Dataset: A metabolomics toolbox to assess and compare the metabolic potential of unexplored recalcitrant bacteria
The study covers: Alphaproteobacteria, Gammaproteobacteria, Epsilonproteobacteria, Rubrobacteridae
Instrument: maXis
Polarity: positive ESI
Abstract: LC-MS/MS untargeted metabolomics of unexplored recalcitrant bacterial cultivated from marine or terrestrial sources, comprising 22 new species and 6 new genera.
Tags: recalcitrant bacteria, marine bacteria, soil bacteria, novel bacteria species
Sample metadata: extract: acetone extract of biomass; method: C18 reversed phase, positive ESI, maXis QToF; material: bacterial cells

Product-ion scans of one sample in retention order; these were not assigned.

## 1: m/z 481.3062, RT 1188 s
very strong, 60-100% | 481.3047
weak, 0-5% | 89.0592 133.0862 283.2627 284.2660

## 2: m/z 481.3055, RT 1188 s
very strong, 60-100% | 481.3047
weak, 0-5% | 89.0595 133.0857 283.2627 284.2664

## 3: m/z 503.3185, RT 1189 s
very strong, 60-100% | 503.3176
medium, 5-25% | 283.2628
weak, 0-5% | 89.0592 284.2672

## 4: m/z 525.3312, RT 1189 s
very strong, 60-100% | 525.3298
weak, 0-5% | 133.0858 283.2627 284.2656

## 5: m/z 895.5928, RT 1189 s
very strong, 60-100% | 895.5922
weak, 0-5% | 639.3506

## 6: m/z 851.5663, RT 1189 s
very strong, 60-100% | 851.5672
weak, 0-5% | 595.3276

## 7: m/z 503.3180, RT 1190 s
very strong, 60-100% | 503.3177
medium, 5-25% | 283.2633
weak, 0-5% | 89.0598 133.0860 284.2665

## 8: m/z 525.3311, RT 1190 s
very strong, 60-100% | 525.3309
weak, 0-5% | 283.2628 284.2668

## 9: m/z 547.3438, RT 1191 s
very strong, 60-100% | 547.3438
weak, 0-5% | 89.0594 283.2634 284.2667

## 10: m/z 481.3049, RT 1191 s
very strong, 60-100% | 481.3045
weak, 0-5% | 133.0850 283.2622 284.2664

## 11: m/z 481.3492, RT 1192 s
very strong, 60-100% | 481.3491
medium, 5-25% | 481.3046 481.8062

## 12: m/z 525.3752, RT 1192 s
very strong, 60-100% | 525.3743
weak, 0-5% | 283.2628

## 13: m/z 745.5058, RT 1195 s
very strong, 60-100% | 745.5060
weak, 0-5% | 463.2501 535.2713

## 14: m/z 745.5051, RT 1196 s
very strong, 60-100% | 745.5060
weak, 0-5% | 463.2510 535.2714

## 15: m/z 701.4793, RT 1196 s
very strong, 60-100% | 701.4802
weak, 0-5% | 419.2242

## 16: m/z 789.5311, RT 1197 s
very strong, 60-100% | 789.5322
weak, 0-5% | 507.2758 579.2977

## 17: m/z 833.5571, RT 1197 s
very strong, 60-100% | 833.5576
weak, 0-5% | 551.3031 623.3240 637.3384

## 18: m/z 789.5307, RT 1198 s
very strong, 60-100% | 789.5328
weak, 0-5% | 507.2769 579.2968

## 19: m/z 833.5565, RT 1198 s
very strong, 60-100% | 833.5585
weak, 0-5% | 551.3030 623.3239 637.3394

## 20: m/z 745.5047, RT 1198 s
very strong, 60-100% | 745.5060
weak, 0-5% | 463.2503 535.2713

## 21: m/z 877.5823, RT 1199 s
very strong, 60-100% | 877.5845
weak, 0-5% | 595.3280 596.3316 667.3487 681.3662

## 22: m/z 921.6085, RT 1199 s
very strong, 60-100% | 921.6105
weak, 0-5% | 639.3545 640.3589 711.3754

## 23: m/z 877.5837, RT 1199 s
very strong, 60-100% | 877.5844
weak, 0-5% | 595.3290 596.3315 667.3495 681.3652

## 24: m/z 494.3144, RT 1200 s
very strong, 60-100% | 494.3124
medium, 5-25% | 309.2784
weak, 0-5% | 89.0596 133.0858 177.1119 310.2818

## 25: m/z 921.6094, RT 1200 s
very strong, 60-100% | 921.6090
weak, 0-5% | 639.3541 640.3577 711.3751 725.3906

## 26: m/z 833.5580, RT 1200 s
very strong, 60-100% | 833.5578
weak, 0-5% | 551.3026 623.3229

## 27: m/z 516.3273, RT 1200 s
very strong, 60-100% | 516.3261
medium, 5-25% | 309.2788
weak, 0-5% | 89.0597 133.0858 177.1125 310.2816

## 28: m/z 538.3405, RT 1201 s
very strong, 60-100% | 538.3395
medium, 5-25% | 309.2790
weak, 0-5% | 89.0598 133.0860 310.2817

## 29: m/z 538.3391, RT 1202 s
very strong, 60-100% | 538.3386
medium, 5-25% | 309.2789
weak, 0-5% | 89.0597 133.0862 310.2824

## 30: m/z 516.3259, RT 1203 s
very strong, 60-100% | 516.3258
medium, 5-25% | 309.2788
weak, 0-5% | 89.0595 133.0856 310.2819

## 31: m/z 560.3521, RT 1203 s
very strong, 60-100% | 560.3516
medium, 5-25% | 309.2784
weak, 0-5% | 89.0596 133.0854 310.2819

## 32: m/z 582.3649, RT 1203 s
very strong, 60-100% | 582.3654
weak, 0-5% | 89.0598 133.0863 309.2788 310.2821

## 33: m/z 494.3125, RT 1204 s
very strong, 60-100% | 494.3129
weak, 0-5% | 89.0596 133.0856 309.2784 310.2823

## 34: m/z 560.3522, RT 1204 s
very strong, 60-100% | 560.3522
medium, 5-25% | 309.2787
weak, 0-5% | 89.0592 133.0851 310.2816

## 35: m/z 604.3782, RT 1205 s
very strong, 60-100% | 604.3781
weak, 0-5% | 89.0594 309.2783 310.2816 315.2268 538.3380

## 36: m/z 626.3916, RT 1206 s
very strong, 60-100% | 626.3904
weak, 0-5% | 89.0595 309.2782 310.2828 560.3523 560.8549

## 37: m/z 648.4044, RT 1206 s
very strong, 60-100% | 648.4041
weak, 0-5% | 309.2794 582.3658 582.8666

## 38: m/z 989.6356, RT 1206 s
very strong, 60-100% | 989.6348
medium, 5-25% | 921.6106 922.6147
weak, 0-5% | 309.2787

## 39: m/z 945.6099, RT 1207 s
very strong, 60-100% | 945.6093
medium, 5-25% | 309.2787 877.5839 878.5881
weak, 0-5% | 73.0277

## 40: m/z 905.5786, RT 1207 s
very strong, 60-100% | 905.5788
medium, 5-25% | 903.5952
weak, 0-5% | 835.5574 902.5885

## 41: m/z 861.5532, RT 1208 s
very strong, 60-100% | 861.5516
medium, 5-25% | 859.5624

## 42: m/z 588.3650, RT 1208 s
very strong, 60-100% | 588.3636
weak, 0-5% | 309.2763

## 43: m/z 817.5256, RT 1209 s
very strong, 60-100% | 817.5244
weak, 0-5% | 815.5400

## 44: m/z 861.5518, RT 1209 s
very strong, 60-100% | 861.5505
weak, 0-5% | 791.5361 859.5621

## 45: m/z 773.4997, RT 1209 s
very strong, 60-100% | 773.4988
weak, 0-5% | 226.9503 771.5106

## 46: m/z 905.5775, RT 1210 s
very strong, 60-100% | 905.5768
medium, 5-25% | 90.9762 226.9507 903.5895
weak, 0-5% | 362.9256 430.9128 835.5621

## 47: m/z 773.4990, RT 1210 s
very strong, 60-100% | 773.4993
weak, 0-5% | 90.9760 226.9516 362.9258 771.5191

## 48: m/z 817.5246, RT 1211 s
very strong, 60-100% | 817.5260
weak, 0-5% | 226.9520 815.5460

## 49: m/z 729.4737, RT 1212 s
very strong, 60-100% | 729.4728
weak, 0-5% | 591.5320 727.4919

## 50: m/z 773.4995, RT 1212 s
very strong, 60-100% | 773.4995
weak, 0-5% | 90.9765 226.9513 771.5199

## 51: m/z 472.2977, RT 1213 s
very strong, 60-100% | 472.3000
weak, 0-5% | 89.0595 265.9608 309.2791
